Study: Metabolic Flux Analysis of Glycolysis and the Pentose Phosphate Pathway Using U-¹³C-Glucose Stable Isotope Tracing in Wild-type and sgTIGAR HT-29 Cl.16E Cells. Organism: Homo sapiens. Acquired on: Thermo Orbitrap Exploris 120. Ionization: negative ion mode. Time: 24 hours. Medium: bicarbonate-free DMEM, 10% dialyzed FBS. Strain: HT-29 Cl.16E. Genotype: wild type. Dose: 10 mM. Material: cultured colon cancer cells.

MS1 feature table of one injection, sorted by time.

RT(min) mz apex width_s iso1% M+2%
5.71 258.9264 2.2e5 6 - -
5.71 420.8680 2.1e5 4 - -
5.71 634.7453 2.0e5 2 - -
5.71 412.8822 2.0e6 5 - -
5.71 436.8278 1.9e6 4 - -
5.71 160.9297 3.8e5 2 - -
5.71 296.8823 2.8e5 3 - -
5.71 294.9276 2.5e5 2 - -
5.71 428.8561 2.4e5 4 - -
5.71 902.7663 2.0e5 2 - -
5.72 398.8860 1.9e6 4 - -
5.72 296.8948 8.8e5 5 - -
5.72 534.8048 7.3e5 4 - -
5.72 510.8590 4.8e5 5 - -
5.72 830.3052 4.0e5 3 - -
5.72 654.7636 3.4e5 4 - -
5.72 676.7453 3.0e5 5 - -
5.72 632.7822 2.2e5 4 - -
5.72 318.9198 4.3e5 4 - -
5.72 804.7896 3.4e5 3 - -
5.72 518.8449 2.7e5 4 - -
5.72 618.7850 2.1e5 4 - -
5.72 300.9093 2.0e5 5 - -
5.72 829.3026 1.9e5 2 - -
5.73 254.9132 9.7e5 4 - -
5.73 196.9507 9.2e5 3 - -
5.73 80.9633 7.9e5 4 - -
5.73 202.9323 6.9e5 4 - -
5.73 232.9024 4.3e5 5 - -
5.73 335.8793 2.5e5 3 - -
5.73 474.8126 2.1e5 4 - -
5.73 606.8989 1.9e5 2 - -
5.73 345.0088 1.3e6 8 - -
5.73 174.9469 9.3e5 4 - -
5.73 416.8427 5.2e5 4 - -
5.73 178.9727 3.5e5 9 - -
5.73 641.0904 2.7e5 5 - -
5.73 178.9602 2.6e5 9 - -
5.73 528.0034 2.4e5 3 - -
5.73 458.8096 2.2e5 4 - -
